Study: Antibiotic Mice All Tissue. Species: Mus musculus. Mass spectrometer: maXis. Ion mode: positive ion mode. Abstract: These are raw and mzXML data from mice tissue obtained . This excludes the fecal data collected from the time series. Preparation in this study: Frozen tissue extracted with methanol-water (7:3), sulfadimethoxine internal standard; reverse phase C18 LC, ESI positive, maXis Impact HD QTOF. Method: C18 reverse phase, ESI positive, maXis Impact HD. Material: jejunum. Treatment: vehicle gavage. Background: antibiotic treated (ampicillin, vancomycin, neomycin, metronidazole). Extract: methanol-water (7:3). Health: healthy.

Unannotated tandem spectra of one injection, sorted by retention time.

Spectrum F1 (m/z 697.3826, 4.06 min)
480.281 = 100%
359.266 = 49%
462.271 = 27%
171.115 = 22%
126.024 = 19%
481.286 = 18%
360.273 = 18%
337.256 = 17%
143.118 = 16%
498.304 = 16%

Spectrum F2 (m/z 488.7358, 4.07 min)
120.082 = 100%
276.136 = 36%
343.214 = 32%
458.244 = 23%
255.148 = 21%
177.104 = 20%
126.023 = 20%
191.119 = 13%
121.086 = 12%
175.120 = 12%

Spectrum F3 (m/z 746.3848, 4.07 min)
480.286 = 100%
454.239 = 44%
481.287 = 37%
488.736 = 30%
498.307 = 28%
630.293 = 23%
120.084 = 22%
460.322 = 22%
462.272 = 21%
347.175 = 21%

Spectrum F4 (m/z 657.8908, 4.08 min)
284.174 = 100%
480.283 = 44%
285.176 = 18%
462.276 = 12%
481.283 = 9%
126.023 = 8%
337.257 = 6%
266.163 = 5%
463.283 = 4%
498.295 = 4%

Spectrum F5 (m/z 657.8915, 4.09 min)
284.175 = 100%
480.285 = 45%
462.278 = 17%
285.176 = 14%
481.288 = 13%
292.206 = 9%
337.252 = 7%
498.293 = 6%
482.287 = 5%
227.175 = 4%

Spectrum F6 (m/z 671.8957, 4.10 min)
312.181 = 100%
480.284 = 42%
313.182 = 17%
462.274 = 15%
481.287 = 9%
498.298 = 6%
337.256 = 4%
126.023 = 4%
355.263 = 3%
482.288 = 3%

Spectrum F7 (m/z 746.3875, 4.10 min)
480.283 = 100%
481.288 = 38%
462.270 = 37%
454.245 = 24%
498.300 = 21%
460.293 = 20%
458.316 = 20%
355.270 = 18%
463.278 = 17%
229.161 = 16%

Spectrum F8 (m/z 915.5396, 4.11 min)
480.286 = 100%
284.174 = 81%
481.289 = 40%
498.298 = 25%
292.210 = 22%
516.302 = 22%
285.172 = 20%
799.479 = 20%
403.231 = 17%
462.268 = 14%

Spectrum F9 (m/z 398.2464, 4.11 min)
199.184 = 100%
284.176 = 80%
175.123 = 65%
110.074 = 45%
86.099 = 37%
227.181 = 36%
169.101 = 24%
141.103 = 21%
266.165 = 20%
384.190 = 19%

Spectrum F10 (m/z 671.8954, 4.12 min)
312.182 = 100%
480.284 = 25%
313.185 = 14%
462.279 = 10%
481.290 = 7%
126.022 = 7%
337.255 = 5%
355.267 = 4%
496.275 = 4%
498.298 = 3%

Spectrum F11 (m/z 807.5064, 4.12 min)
292.208 = 100%
293.209 = 18%
275.179 = 11%
480.284 = 7%
204.103 = 7%
462.271 = 4%
288.208 = 4%
276.187 = 3%
294.210 = 3%
478.280 = 3%

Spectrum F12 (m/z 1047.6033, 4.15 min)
478.272 = 100%
532.300 = 99%
514.293 = 76%
496.280 = 68%
533.309 = 30%
515.297 = 28%
536.276 = 24%
479.276 = 20%
498.295 = 18%
497.283 = 18%

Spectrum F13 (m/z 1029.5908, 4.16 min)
496.281 = 100%
497.285 = 25%
480.285 = 21%
498.292 = 14%
462.276 = 13%
478.271 = 12%
514.293 = 6%
481.289 = 5%
479.275 = 5%
499.294 = 4%

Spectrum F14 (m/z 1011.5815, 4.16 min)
496.282 = 100%
498.297 = 45%
497.286 = 35%
480.286 = 25%
478.270 = 16%
462.272 = 14%
499.300 = 12%
460.265 = 7%
479.275 = 7%
481.292 = 6%

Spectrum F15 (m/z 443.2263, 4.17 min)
177.058 = 100%
145.031 = 52%
178.061 = 13%
175.123 = 10%
149.066 = 9%
110.075 = 9%
137.061 = 9%
250.149 = 8%
117.036 = 7%
123.082 = 6%

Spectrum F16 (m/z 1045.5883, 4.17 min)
496.284 = 100%
497.287 = 38%
478.272 = 36%
532.304 = 34%
498.301 = 24%
480.281 = 21%
514.302 = 20%
462.275 = 15%
479.275 = 14%
536.273 = 13%

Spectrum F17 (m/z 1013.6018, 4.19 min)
462.277 = 100%
498.300 = 95%
480.289 = 87%
516.310 = 49%
496.284 = 37%
464.291 = 36%
463.281 = 27%
499.302 = 23%
481.292 = 21%
478.274 = 21%

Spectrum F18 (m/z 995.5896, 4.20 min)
464.292 = 100%
462.276 = 29%
480.291 = 21%
498.298 = 21%
496.286 = 18%
465.294 = 15%
478.275 = 14%
481.288 = 10%
482.301 = 10%
463.279 = 9%

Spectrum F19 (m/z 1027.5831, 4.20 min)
462.278 = 100%
480.289 = 91%
498.300 = 84%
516.310 = 47%
463.281 = 19%
499.300 = 16%
481.292 = 14%
517.314 = 9%
337.261 = 8%
496.283 = 7%

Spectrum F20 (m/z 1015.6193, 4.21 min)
462.278 = 100%
480.290 = 74%
498.300 = 59%
463.280 = 31%
516.312 = 25%
481.293 = 20%
499.303 = 16%
464.286 = 13%
337.260 = 10%
482.291 = 8%

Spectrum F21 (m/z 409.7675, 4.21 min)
303.220 = 100%
175.124 = 31%
337.261 = 16%
304.223 = 13%
319.250 = 8%
286.195 = 8%
209.136 = 6%
208.069 = 6%
338.262 = 5%
199.157 = 5%

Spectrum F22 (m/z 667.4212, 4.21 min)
303.221 = 100%
462.278 = 60%
463.284 = 22%
480.288 = 22%
304.225 = 18%
337.263 = 10%
498.301 = 8%
481.295 = 7%
464.276 = 6%
338.261 = 4%

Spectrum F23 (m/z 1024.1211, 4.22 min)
516.312 = 100%
498.302 = 71%
480.291 = 55%
499.306 = 36%
1015.625 = 35%
462.279 = 33%
1016.629 = 24%
517.318 = 20%
463.280 = 14%
1018.624 = 14%

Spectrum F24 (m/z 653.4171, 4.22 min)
462.275 = 100%
275.213 = 63%
480.296 = 46%
463.284 = 29%
464.280 = 17%
337.257 = 16%
126.026 = 14%
393.740 = 12%
276.218 = 12%
338.263 = 11%

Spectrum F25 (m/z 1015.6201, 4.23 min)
462.278 = 100%
480.288 = 59%
498.301 = 44%
463.280 = 33%
516.312 = 24%
481.296 = 23%
499.299 = 15%
482.294 = 13%
493.284 = 12%
337.259 = 10%

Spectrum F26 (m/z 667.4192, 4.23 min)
303.223 = 100%
462.277 = 81%
337.265 = 32%
304.226 = 27%
480.300 = 24%
463.285 = 23%
464.278 = 13%
302.222 = 10%
481.294 = 9%
171.114 = 9%

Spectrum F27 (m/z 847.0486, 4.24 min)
661.472 = 100%
462.277 = 70%
480.289 = 58%
498.300 = 57%
146.169 = 57%
662.476 = 33%
516.312 = 31%
499.304 = 17%
463.281 = 16%
481.294 = 16%

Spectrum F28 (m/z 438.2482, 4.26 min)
147.047 = 100%
204.106 = 77%
292.208 = 13%
148.049 = 12%
275.182 = 12%
119.053 = 9%
205.108 = 8%
177.057 = 6%
221.130 = 5%
203.122 = 5%

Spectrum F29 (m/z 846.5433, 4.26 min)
661.471 = 100%
480.291 = 85%
146.170 = 75%
498.298 = 70%
462.279 = 68%
516.310 = 44%
662.473 = 36%
463.281 = 27%
499.303 = 24%
481.295 = 15%

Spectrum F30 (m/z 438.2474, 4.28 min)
147.048 = 100%
204.106 = 59%
148.048 = 16%
119.051 = 11%
292.208 = 10%
205.114 = 9%
203.121 = 9%
91.057 = 8%
147.119 = 6%
275.189 = 6%

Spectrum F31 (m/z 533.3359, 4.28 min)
462.276 = 100%
337.261 = 76%
227.145 = 32%
463.281 = 30%
208.067 = 26%
126.024 = 24%
225.164 = 21%
183.117 = 17%
120.084 = 17%
199.153 = 17%

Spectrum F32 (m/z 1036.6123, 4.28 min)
1032.615 = 100%
1033.614 = 83%
498.298 = 68%
516.310 = 67%
517.314 = 53%
499.302 = 49%
480.288 = 39%
1034.614 = 39%
1031.611 = 35%
462.275 = 33%

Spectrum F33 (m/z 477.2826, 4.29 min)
126.025 = 100%
187.149 = 82%
337.261 = 71%
209.136 = 66%
120.083 = 59%
227.147 = 57%
199.155 = 57%
208.068 = 51%
213.169 = 51%
319.249 = 49%

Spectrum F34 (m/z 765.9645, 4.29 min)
462.279 = 100%
480.287 = 60%
498.299 = 46%
463.284 = 44%
516.307 = 25%
337.260 = 16%
481.291 = 15%
499.290 = 11%
464.277 = 11%
482.276 = 9%

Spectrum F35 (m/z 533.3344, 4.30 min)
462.277 = 100%
337.260 = 53%
463.276 = 29%
227.147 = 23%
319.247 = 22%
208.069 = 21%
179.033 = 18%
227.183 = 16%
209.140 = 15%
480.292 = 13%

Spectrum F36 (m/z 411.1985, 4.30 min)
177.058 = 100%
145.032 = 78%
147.046 = 56%
178.060 = 13%
117.038 = 10%
148.050 = 9%
119.054 = 8%
149.064 = 8%
146.033 = 7%
110.073 = 5%

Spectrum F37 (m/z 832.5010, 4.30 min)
462.276 = 100%
318.187 = 64%
632.393 = 44%
498.298 = 43%
480.281 = 38%
633.401 = 26%
481.291 = 24%
463.282 = 22%
337.260 = 19%
316.225 = 19%

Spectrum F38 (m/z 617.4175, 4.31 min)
203.226 = 100%
462.275 = 85%
463.279 = 29%
337.255 = 23%
204.228 = 15%
481.284 = 12%
480.288 = 11%
498.299 = 11%
129.143 = 9%
540.013 = 6%

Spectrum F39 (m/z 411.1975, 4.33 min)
177.057 = 100%
145.031 = 80%
147.046 = 51%
149.061 = 15%
117.035 = 14%
119.049 = 11%
178.059 = 6%
146.033 = 5%
218.125 = 5%
148.051 = 4%

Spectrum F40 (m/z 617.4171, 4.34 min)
203.224 = 100%
462.267 = 55%
480.288 = 28%
463.273 = 14%
337.258 = 14%
204.232 = 14%
208.065 = 11%
229.157 = 11%
481.300 = 10%
492.290 = 8%

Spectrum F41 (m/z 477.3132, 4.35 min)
462.272 = 100%
337.257 = 72%
199.181 = 39%
227.177 = 36%
319.248 = 26%
284.125 = 20%
208.064 = 19%
126.022 = 17%
227.147 = 17%
215.140 = 17%

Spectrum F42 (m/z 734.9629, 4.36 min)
462.271 = 100%
480.279 = 26%
463.278 = 25%
337.252 = 19%
498.305 = 15%
199.184 = 12%
279.178 = 12%
199.152 = 9%
373.291 = 9%
462.223 = 9%

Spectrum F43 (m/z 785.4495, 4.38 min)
462.274 = 100%
538.286 = 87%
480.283 = 49%
498.294 = 31%
499.302 = 26%
539.290 = 23%
516.303 = 22%
463.270 = 21%
481.288 = 15%
539.341 = 14%

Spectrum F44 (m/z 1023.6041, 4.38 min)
498.293 = 100%
516.304 = 98%
480.282 = 79%
499.297 = 54%
1013.590 = 49%
462.268 = 43%
517.311 = 34%
1015.616 = 31%
481.291 = 23%
1014.597 = 23%

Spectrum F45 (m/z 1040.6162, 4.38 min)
1031.597 = 100%
516.305 = 63%
498.294 = 57%
1032.618 = 43%
480.281 = 38%
499.294 = 31%
462.272 = 29%
1033.600 = 25%
539.329 = 24%
533.326 = 22%

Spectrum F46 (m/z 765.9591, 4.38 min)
462.270 = 100%
480.281 = 64%
498.292 = 60%
516.302 = 38%
463.277 = 35%
481.287 = 33%
499.294 = 23%
464.275 = 13%
337.257 = 11%
517.304 = 9%

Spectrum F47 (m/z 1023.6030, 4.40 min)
498.294 = 100%
516.308 = 82%
480.279 = 45%
462.278 = 38%
1013.599 = 29%
499.298 = 27%
517.306 = 27%
1016.599 = 21%
1014.587 = 18%
1015.608 = 12%

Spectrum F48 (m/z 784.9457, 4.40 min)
462.274 = 100%
538.287 = 90%
480.283 = 56%
498.292 = 52%
539.288 = 32%
516.299 = 24%
499.292 = 21%
463.279 = 21%
481.280 = 17%
337.253 = 17%

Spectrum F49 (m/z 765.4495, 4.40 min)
462.271 = 100%
480.282 = 80%
498.294 = 62%
516.305 = 26%
463.277 = 24%
481.280 = 22%
337.252 = 13%
499.295 = 13%
464.275 = 10%
338.262 = 7%

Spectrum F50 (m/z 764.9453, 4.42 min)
462.270 = 100%
480.281 = 66%
498.292 = 55%
463.277 = 35%
499.294 = 26%
516.300 = 26%
481.289 = 17%
337.262 = 13%
517.310 = 9%
482.289 = 7%

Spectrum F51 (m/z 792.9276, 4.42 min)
462.276 = 100%
480.283 = 43%
498.288 = 42%
463.280 = 27%
337.253 = 23%
516.296 = 19%
538.290 = 17%
464.273 = 16%
481.290 = 15%
499.296 = 15%

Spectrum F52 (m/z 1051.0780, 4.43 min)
498.298 = 100%
1031.600 = 56%
516.305 = 51%
480.283 = 47%
462.271 = 33%
1032.613 = 32%
538.288 = 30%
517.305 = 26%
533.339 = 16%
481.286 = 13%

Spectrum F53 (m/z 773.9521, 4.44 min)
462.270 = 100%
480.281 = 69%
498.292 = 63%
516.303 = 33%
463.274 = 28%
481.284 = 21%
499.296 = 18%
517.306 = 9%
337.255 = 9%
464.272 = 7%

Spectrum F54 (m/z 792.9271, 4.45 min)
462.269 = 100%
480.280 = 72%
498.292 = 40%
463.274 = 30%
516.310 = 24%
481.284 = 15%
499.291 = 12%
538.287 = 8%
500.273 = 8%
517.314 = 7%

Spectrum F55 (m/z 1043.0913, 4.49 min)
1031.597 = 100%
516.301 = 66%
1032.596 = 64%
480.282 = 57%
498.288 = 52%
1033.601 = 35%
462.271 = 28%
499.292 = 27%
517.302 = 26%
533.329 = 20%

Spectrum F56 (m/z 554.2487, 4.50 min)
554.252 = 100%
536.247 = 16%
251.184 = 9%
537.254 = 8%
518.238 = 8%
229.160 = 6%
159.120 = 6%
212.152 = 6%
287.197 = 5%
115.086 = 4%

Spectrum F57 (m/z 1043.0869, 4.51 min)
1031.594 = 100%
498.292 = 77%
516.305 = 63%
1032.604 = 63%
480.282 = 42%
462.275 = 38%
1033.597 = 33%
538.285 = 22%
463.274 = 21%
481.289 = 21%

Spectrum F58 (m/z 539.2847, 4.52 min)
148.004 = 100%
413.273 = 23%
359.238 = 16%
484.244 = 13%
502.257 = 11%
485.256 = 10%
337.256 = 10%
395.256 = 9%
338.258 = 8%
462.269 = 8%

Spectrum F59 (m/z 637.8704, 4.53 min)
227.177 = 100%
199.182 = 73%
326.244 = 55%
462.266 = 21%
199.142 = 19%
425.312 = 16%
327.246 = 13%
200.187 = 10%
337.255 = 10%
404.222 = 10%

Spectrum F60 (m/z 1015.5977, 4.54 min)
462.268 = 100%
480.279 = 62%
498.292 = 44%
463.276 = 26%
516.295 = 23%
499.292 = 22%
481.285 = 14%
464.264 = 12%
517.300 = 11%
482.284 = 10%

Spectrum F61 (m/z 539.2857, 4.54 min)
148.005 = 100%
484.252 = 42%
413.266 = 32%
502.248 = 25%
395.256 = 20%
377.246 = 15%
337.252 = 14%
396.261 = 14%
485.255 = 13%
503.261 = 12%

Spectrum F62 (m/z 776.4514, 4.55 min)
462.269 = 100%
480.279 = 71%
498.290 = 61%
516.302 = 33%
463.272 = 32%
481.283 = 20%
499.293 = 19%
464.271 = 11%
337.252 = 10%
517.302 = 9%

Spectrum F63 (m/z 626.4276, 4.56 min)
623.033 = 100%
624.036 = 34%
541.017 = 13%
626.431 = 11%
227.173 = 10%
478.999 = 9%
542.020 = 8%
622.040 = 8%
215.140 = 8%
216.137 = 8%

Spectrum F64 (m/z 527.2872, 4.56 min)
462.269 = 100%
337.254 = 50%
463.276 = 44%
520.264 = 28%
502.255 = 27%
484.248 = 20%
480.267 = 18%
485.254 = 15%
338.260 = 15%
521.283 = 14%

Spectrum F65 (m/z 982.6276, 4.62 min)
462.267 = 100%
480.278 = 82%
498.285 = 52%
463.270 = 44%
516.297 = 28%
481.281 = 20%
499.281 = 15%
337.249 = 13%
464.264 = 10%
518.305 = 9%

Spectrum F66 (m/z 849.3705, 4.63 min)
177.055 = 100%
439.190 = 91%
585.219 = 64%
147.045 = 56%
323.092 = 52%
615.239 = 46%
462.277 = 36%
337.252 = 23%
411.197 = 21%
440.190 = 20%

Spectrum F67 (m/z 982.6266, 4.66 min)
462.265 = 100%
480.278 = 83%
498.291 = 52%
463.268 = 28%
481.282 = 24%
516.302 = 21%
499.292 = 17%
464.268 = 10%
517.298 = 8%
337.245 = 8%

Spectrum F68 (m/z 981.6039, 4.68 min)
480.277 = 100%
462.270 = 89%
498.288 = 33%
481.280 = 32%
516.301 = 30%
207.065 = 15%
177.055 = 15%
463.274 = 15%
517.319 = 13%
499.280 = 13%

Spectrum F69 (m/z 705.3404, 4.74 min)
208.060 = 100%
162.054 = 31%
190.049 = 29%
462.271 = 15%
209.062 = 12%
337.250 = 10%
480.277 = 10%
126.023 = 10%
355.258 = 7%
165.089 = 6%

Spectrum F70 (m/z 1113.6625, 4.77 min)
520.308 = 100%
521.311 = 38%
556.329 = 33%
522.319 = 18%
502.297 = 14%
557.330 = 13%
538.318 = 7%
523.321 = 7%
558.343 = 5%
504.309 = 4%

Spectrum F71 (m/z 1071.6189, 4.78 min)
520.309 = 100%
521.312 = 32%
556.329 = 30%
522.321 = 25%
502.293 = 15%
462.263 = 14%
480.273 = 10%
557.335 = 9%
498.298 = 9%
538.317 = 7%

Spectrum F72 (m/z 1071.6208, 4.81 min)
520.309 = 100%
522.323 = 64%
556.333 = 29%
521.312 = 27%
498.288 = 17%
480.277 = 15%
462.276 = 15%
523.332 = 14%
502.293 = 11%
538.319 = 10%

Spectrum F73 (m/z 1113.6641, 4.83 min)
522.326 = 100%
520.309 = 53%
523.328 = 22%
556.334 = 22%
521.317 = 21%
558.347 = 12%
504.311 = 11%
557.334 = 9%
540.339 = 7%
502.296 = 6%

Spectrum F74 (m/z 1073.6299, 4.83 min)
522.320 = 100%
520.307 = 41%
523.321 = 39%
462.267 = 26%
480.277 = 20%
524.329 = 17%
498.288 = 17%
556.322 = 16%
516.302 = 13%
521.307 = 13%

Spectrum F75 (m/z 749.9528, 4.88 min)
464.280 = 100%
482.291 = 33%
465.283 = 30%
483.293 = 9%
466.283 = 9%
500.301 = 6%
462.267 = 5%
484.295 = 4%
501.309 = 3%
480.275 = 2%

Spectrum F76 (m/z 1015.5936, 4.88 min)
464.284 = 100%
482.293 = 46%
480.275 = 41%
462.266 = 39%
498.286 = 34%
465.284 = 29%
516.299 = 19%
481.281 = 13%
500.303 = 13%
499.294 = 11%

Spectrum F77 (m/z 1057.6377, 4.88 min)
464.282 = 100%
520.305 = 80%
522.317 = 75%
482.291 = 40%
523.322 = 38%
540.329 = 27%
556.332 = 26%
465.286 = 23%
504.310 = 23%
554.316 = 23%

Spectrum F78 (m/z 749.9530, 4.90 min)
464.280 = 100%
465.283 = 29%
482.291 = 27%
466.282 = 9%
483.294 = 8%
500.302 = 6%
484.291 = 2%
467.282 = 2%
501.299 = 2%
462.268 = 2%

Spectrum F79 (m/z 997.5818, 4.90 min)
464.282 = 100%
482.293 = 37%
465.286 = 27%
500.302 = 11%
483.297 = 9%
466.284 = 5%
462.268 = 3%
501.308 = 3%
484.295 = 2%
480.276 = 2%

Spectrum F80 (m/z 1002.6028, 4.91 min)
464.282 = 100%
482.293 = 35%
465.285 = 35%
483.296 = 11%
466.283 = 10%
500.303 = 9%
999.598 = 4%
484.293 = 3%
501.308 = 3%
1000.603 = 2%

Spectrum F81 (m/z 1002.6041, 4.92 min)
464.282 = 100%
482.293 = 33%
465.286 = 32%
466.284 = 10%
483.297 = 10%
500.304 = 9%
484.293 = 3%
999.605 = 3%
501.309 = 3%
1000.610 = 2%

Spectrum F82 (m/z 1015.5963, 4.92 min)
464.282 = 100%
482.292 = 36%
462.268 = 34%
480.278 = 33%
465.285 = 25%
498.288 = 23%
522.292 = 16%
466.284 = 14%
516.300 = 14%
483.300 = 12%

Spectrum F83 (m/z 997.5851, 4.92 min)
464.281 = 100%
482.291 = 36%
465.284 = 25%
500.303 = 9%
483.295 = 9%
466.282 = 6%
501.307 = 3%
484.292 = 2%
462.268 = 1%
480.279 = 1%

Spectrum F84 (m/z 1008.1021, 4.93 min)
464.282 = 100%
482.294 = 83%
500.307 = 49%
522.288 = 46%
999.589 = 30%
483.294 = 25%
1000.599 = 20%
501.301 = 19%
498.285 = 18%
465.296 = 17%

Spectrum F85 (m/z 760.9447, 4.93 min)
464.279 = 100%
482.289 = 46%
522.284 = 41%
465.285 = 31%
523.279 = 14%
480.271 = 13%
462.260 = 12%
498.291 = 10%
483.292 = 10%
500.310 = 9%

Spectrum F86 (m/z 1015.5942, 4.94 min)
464.282 = 100%
462.264 = 35%
482.292 = 35%
480.275 = 35%
465.283 = 28%
498.289 = 25%
522.286 = 15%
483.296 = 15%
500.299 = 14%
466.287 = 10%

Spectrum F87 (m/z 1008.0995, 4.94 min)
482.294 = 100%
464.287 = 80%
999.609 = 45%
500.308 = 40%
1000.603 = 36%
465.283 = 32%
483.301 = 31%
522.288 = 24%
498.286 = 22%
466.290 = 16%

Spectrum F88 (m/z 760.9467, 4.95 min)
464.280 = 100%
482.292 = 34%
522.284 = 33%
465.288 = 26%
462.268 = 14%
466.278 = 11%
483.296 = 9%
480.272 = 8%
498.285 = 8%
523.282 = 7%

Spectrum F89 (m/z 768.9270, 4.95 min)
464.280 = 100%
522.283 = 41%
482.290 = 36%
465.283 = 29%
483.303 = 8%
466.282 = 8%
462.265 = 7%
498.283 = 7%
339.270 = 6%
518.315 = 6%

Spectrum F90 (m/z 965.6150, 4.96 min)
412.285 = 100%
430.297 = 95%
466.317 = 87%
464.283 = 77%
448.305 = 59%
413.284 = 35%
467.318 = 31%
482.292 = 27%
431.294 = 26%
465.283 = 20%

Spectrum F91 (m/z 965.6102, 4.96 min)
430.292 = 100%
464.283 = 72%
412.281 = 70%
466.311 = 58%
448.304 = 42%
431.297 = 27%
413.289 = 27%
465.287 = 25%
467.320 = 21%
482.292 = 14%

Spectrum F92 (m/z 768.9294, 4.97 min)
464.281 = 100%
482.295 = 33%
465.279 = 23%
522.288 = 22%
462.274 = 10%
466.283 = 10%
480.289 = 9%
500.300 = 7%
483.301 = 7%
523.301 = 6%

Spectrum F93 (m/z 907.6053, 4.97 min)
372.288 = 100%
408.309 = 77%
354.276 = 72%
464.280 = 45%
390.298 = 32%
409.316 = 27%
373.292 = 24%
465.288 = 17%
355.281 = 16%
337.252 = 11%

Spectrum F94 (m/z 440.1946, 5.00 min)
177.054 = 100%
145.028 = 26%
351.084 = 10%
178.056 = 10%
308.063 = 9%
146.031 = 9%
117.032 = 5%
297.176 = 4%
213.123 = 4%
252.171 = 4%

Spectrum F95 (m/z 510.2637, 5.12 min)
151.074 = 100%
191.106 = 45%
220.144 = 30%
152.077 = 20%
175.071 = 20%
175.114 = 14%
116.070 = 13%
126.024 = 12%
120.083 = 12%
333.207 = 11%

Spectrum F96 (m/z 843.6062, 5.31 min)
379.294 = 100%
361.282 = 26%
380.297 = 26%
362.285 = 12%
365.316 = 5%
381.306 = 3%
383.322 = 2%
290.209 = 2%
344.258 = 2%
363.288 = 2%

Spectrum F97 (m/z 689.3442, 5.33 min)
462.265 = 100%
337.252 = 39%
463.269 = 27%
192.065 = 24%
146.060 = 13%
319.242 = 13%
338.252 = 12%
227.139 = 9%
174.054 = 8%
464.267 = 7%

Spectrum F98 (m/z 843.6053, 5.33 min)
379.293 = 100%
361.286 = 28%
380.297 = 15%
362.285 = 10%
365.314 = 6%
383.326 = 4%
120.079 = 3%
554.231 = 3%
245.184 = 3%
130.050 = 3%

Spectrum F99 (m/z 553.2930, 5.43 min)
553.293 = 100%
331.188 = 21%
184.073 = 17%
177.054 = 15%
144.103 = 12%
104.110 = 12%
130.083 = 12%
533.308 = 10%
85.025 = 10%
260.098 = 9%

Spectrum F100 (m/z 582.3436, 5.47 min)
162.022 = 100%
180.031 = 22%
349.288 = 19%
138.022 = 18%
120.010 = 13%
130.050 = 13%
367.300 = 9%
147.118 = 6%
399.267 = 6%
350.291 = 6%
